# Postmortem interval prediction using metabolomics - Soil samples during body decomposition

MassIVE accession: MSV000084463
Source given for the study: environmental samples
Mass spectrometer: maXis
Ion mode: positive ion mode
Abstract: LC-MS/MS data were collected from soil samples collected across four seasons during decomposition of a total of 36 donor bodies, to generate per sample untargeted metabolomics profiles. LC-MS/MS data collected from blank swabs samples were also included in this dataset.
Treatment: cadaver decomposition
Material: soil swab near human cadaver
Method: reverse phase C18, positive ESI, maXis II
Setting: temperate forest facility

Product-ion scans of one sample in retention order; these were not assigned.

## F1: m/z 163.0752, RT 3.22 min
large (>20%):
105.0360 163.0778

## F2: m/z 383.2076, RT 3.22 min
large (>20%):
89.0617 131.0741 159.1237 193.0872 221.1064 311.1163 381.1929 381.2297 383.2047
medium (5-20%):
133.0920 149.0936 167.1047 177.0889 181.0063 181.1180 183.0655 183.1082 217.0853 223.0971 234.0500 247.2510 250.1116 259.1186 263.1234 265.0662 269.0858 273.0119 283.1164 287.1469 309.1880 331.2305 339.2315 345.2103 363.1840 367.0979 373.1953

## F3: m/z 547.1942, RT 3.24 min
large (>20%):
337.1039 338.1085
medium (5-20%):
233.0766
small (<5%):
339.1115

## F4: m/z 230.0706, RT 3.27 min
large (>20%):
105.0352 149.0593 160.9910 163.0245 197.0077 212.0985 215.0219 230.0711
medium (5-20%):
106.0366 150.0378 150.0630 160.9593 179.0050 181.0337 207.0274 207.0566 211.1279 213.0945 216.0243 225.0628
small (<5%):
100.9885 119.0074 135.0379 145.0121 147.1171 149.0255 151.0605 161.9877 162.9987 198.0278 207.8463 208.0523 213.0768 214.0549 219.0197 225.0309

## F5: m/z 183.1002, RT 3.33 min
large (>20%):
125.0547 135.0766 141.9675 147.0876 156.1311 159.9622 160.9306 165.0959 173.1002 177.9790
medium (5-20%):
106.9464 145.1596

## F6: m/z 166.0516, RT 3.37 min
large (>20%):
84.9603 104.0863 105.0359 125.9853 126.0837 139.0980 143.9865 161.9950
medium (5-20%):
105.8803 163.0244

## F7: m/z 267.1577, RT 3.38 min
large (>20%):
267.1602
medium (5-20%):
97.0646 101.0575 121.0252 125.0529 129.0562 133.0609 137.0537 173.0799 178.1321 185.1129 190.9901 191.0482 191.0977 207.0325 207.1051 208.0735 209.0663 215.1860 233.1534 249.0786 249.1146 250.0894 250.1168 251.1594 251.1898
small (<5%):
99.0415 111.0911 171.1090 203.1115 227.0353 242.7888 245.0952 248.1084 249.1577 265.1071

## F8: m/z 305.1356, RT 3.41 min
large (>20%):
305.1377
medium (5-20%):
95.0380 185.1080 192.0497 205.0417 226.1144 245.0044 261.1493 269.1923 285.0479 303.1238
small (<5%):
99.0764 119.9630 157.9407 161.0614 175.1161 209.1931 215.0154 225.1457 265.1238 283.0512 288.1845 297.0562 299.0206 303.0490

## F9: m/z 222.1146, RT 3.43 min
large (>20%):
86.0628 133.0838 145.0088 157.0134 163.0689 165.0633 176.1064 183.0991 199.0408 204.1144 205.0565 205.0847 205.1178 216.0532 217.0429
medium (5-20%):
139.1044

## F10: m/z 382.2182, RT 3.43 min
large (>20%):
121.1034 123.0847 147.1138 149.1006 163.1462 167.1127 169.1194 173.0077 173.1233 175.0820 179.0676 183.1036 193.1286 199.1589 203.0704 203.9830 207.1030 211.1263 223.1280 225.1085 227.0927 230.9825 235.0459 239.1472 265.1417 283.1284 311.1574 323.1665 337.1367 338.1718 341.0995 362.1173 363.2118 380.1505 380.2068 380.2373

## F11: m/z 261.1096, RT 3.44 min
large (>20%):
155.1033 157.1096 163.1102 173.0009 183.1425 196.9939 201.0454 204.0806 207.1396 214.1505 217.0468 220.0656 243.1994 249.0976 259.1553

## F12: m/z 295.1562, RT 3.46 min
large (>20%):
107.0881 121.0466 125.1004 127.1088 135.0989 165.9833 167.1164 167.1493 209.1110 211.0809 215.0343 231.0790 232.9729 233.0835 233.1353 233.2148 235.0877 241.1552 259.1768 273.0841 277.1626 277.2255 278.1514 278.1767 279.1642 284.0288 293.1311 293.1717
medium (5-20%):
113.0925 184.9982 205.1504 229.1425 276.2007 285.0682 286.0831 293.2034

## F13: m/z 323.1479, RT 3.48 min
large (>20%):
321.1623 323.1486
medium (5-20%):
107.0835 127.0720 128.0853 163.0033 174.0879 175.1103 176.0996 179.0924 181.0833 205.0256 217.0517 223.0977 223.1264 224.0762 237.1047 241.0843 245.1114 247.1374 253.9899 264.2240 265.1074 267.0542 299.0836 303.1729 305.1666 307.2038 307.2397
small (<5%):
123.1118 141.0843 183.0988 209.1144 226.8135 287.1635 289.1556

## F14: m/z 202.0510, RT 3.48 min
large (>20%):
202.0483
medium (5-20%):
99.0799 141.0876 163.0740 175.1672 183.0997

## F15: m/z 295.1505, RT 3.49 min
large (>20%):
293.1431 293.1742 295.1530
medium (5-20%):
95.0837 101.0575 109.1033 125.1037 127.1129 161.0254 163.0770 165.0662 167.1344 169.0401 177.1201 181.0875 185.0829 189.1251 193.1222 207.0465 209.1182 211.1171 215.0490 219.1055 235.0995 237.2128 250.9659 252.1673 254.1206 255.2298 273.0767 275.1998 277.2037 279.1691 279.1891 279.2351 293.1097

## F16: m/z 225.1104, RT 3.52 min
large (>20%):
127.0684 191.1405 209.1659 225.1066
medium (5-20%):
95.0501 95.0788 99.0032 127.1100 139.0742 150.9360 151.1118 164.0239 189.0858 200.9755 207.1374 209.0705 209.1236

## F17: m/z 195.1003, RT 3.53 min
large (>20%):
95.0608 195.0963
medium (5-20%):
105.0398 172.0316 177.1353

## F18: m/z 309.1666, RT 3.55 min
large (>20%):
95.0497 99.0754 101.1239 123.0824 135.1028 153.0901 155.0686 163.0651 169.0402 175.0960 188.1320 189.0946 192.0485 193.1192 195.0636 204.1044 211.1204 216.1375 221.1106 223.0939 223.1399 229.0467 229.1247 246.1135 249.1168 255.1134 265.1237 277.1487 283.0261 289.1807 290.1911 291.1435 291.1862 307.1274 307.1411 307.1895

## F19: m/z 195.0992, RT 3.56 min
large (>20%):
195.0965
medium (5-20%):
176.1402 177.0769 179.0999

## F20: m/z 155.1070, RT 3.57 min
large (>20%):
95.0561 95.0849 97.0666 111.0815 137.0943 155.1092
medium (5-20%):
109.1068 127.1139

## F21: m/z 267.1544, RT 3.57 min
large (>20%):
267.1559
medium (5-20%):
123.0439 126.0516 152.0046 154.0030 206.1572 209.1199 223.2117 226.0425 229.0599 233.1505 245.0359 248.1237 249.1308 250.1237 251.1561 261.0743 263.0733
small (<5%):
98.0615 117.9820 175.1099 245.1042 247.2198 251.1221 259.1102

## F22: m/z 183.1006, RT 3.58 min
large (>20%):
165.0907 183.0972
medium (5-20%):
79.0593 85.0281 97.9515 131.9751 137.0913 137.1300 141.9582 147.1144 156.0934 165.0568 177.9536
small (<5%):
165.1318

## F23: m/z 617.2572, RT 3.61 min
large (>20%):
337.1002 615.2429 617.2507
medium (5-20%):
115.0575 125.0655 171.1092 177.0981 181.1176 193.1215 221.1175 258.1041 263.1634 267.0431 269.0950 304.0911 306.1458 307.1599 331.1848 335.0533 341.2076 349.1624 349.2052 367.2233 389.1585 406.1943 415.1852
small (<5%):
89.0593 93.0811 211.0786 214.1159 264.1410 301.1072 365.1503 367.1754 405.3198 603.2690

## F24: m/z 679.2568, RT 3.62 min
large (>20%):
337.1043 365.1351
medium (5-20%):
338.1094 366.1394
small (<5%):
95.0504 165.0988 335.1296 338.0792 363.1764 365.1953

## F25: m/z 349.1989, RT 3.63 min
large (>20%):
349.2001
medium (5-20%):
117.0775 165.0389 347.1405 347.1696
small (<5%):
100.9812 125.0942 133.0372 151.1090 152.1109 165.1252 166.0611 173.0470 173.0869 177.0149 181.0852 181.1165 182.1183 192.9590 207.1082 209.1144 234.9171 237.9693 249.1144 258.7351 263.0919 275.1633 287.1634 287.1996 301.1935 313.1576 313.2060 327.0362 327.1030 329.0209 329.1493

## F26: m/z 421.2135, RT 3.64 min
large (>20%):
91.0416 98.9834 109.0257 116.9973 119.0849 143.1096 149.0631 167.0712 183.0832 183.0986 189.0876 205.0804 206.0934 209.1146 211.1002 211.1735 231.0792 234.0722 235.0991 239.1465 245.1507 265.0935 283.1544 294.0513 307.1547 315.0861 350.0954 373.1702 401.1418 403.1482 405.1930 419.1748 419.2395
medium (5-20%):
173.0615 275.0365 343.1187

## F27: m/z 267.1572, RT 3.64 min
large (>20%):
97.0838 103.0419 104.9996 105.0675 125.0608 132.0878 140.0405 155.1035 163.8770 174.0518 179.0729 183.1007 249.1164 249.1481 250.1420 265.1449
medium (5-20%):
205.0299

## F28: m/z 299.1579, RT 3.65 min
large (>20%):
83.0459 107.0516 140.1114 211.0731 225.0820 240.2356 279.2373 281.1309 281.1577 282.1427 299.1620
medium (5-20%):
109.0473 121.0898 165.0901 169.0843 175.1113 181.1253 183.0897 197.0617 199.1026 206.1035 210.9931 211.0258 212.0805 215.0603 226.0998 227.0908 233.1546 238.1058 247.0715 257.2562 263.1275 280.1605 281.0991 283.2087 284.0725

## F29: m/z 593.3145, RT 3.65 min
large (>20%):
279.1227 305.1649 337.0973 338.0929 365.1050 365.1325 366.1192 593.3229
medium (5-20%):
103.0402 107.0383 115.0433 128.1449 133.0830 168.0850 179.0608 209.0551 211.0687 295.1501 303.0899 307.1004 309.1036 325.1254 326.2057 365.1920 366.1542 367.1548 369.1501 383.1768 383.2093 403.1259 453.2799 507.2806 571.3585 577.2076 591.2873 591.3273

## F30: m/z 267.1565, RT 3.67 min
large (>20%):
267.1543
medium (5-20%):
105.0332 124.0831 161.1344 167.0759 169.0523 173.1390 189.0912 189.1222 197.0177 201.1158 204.1310 206.0849 208.0962 209.0733 221.1075 245.1123 248.1235 248.8750 249.0853 249.1617 251.1641 265.2464
small (<5%):
208.0681 247.0590 265.1205
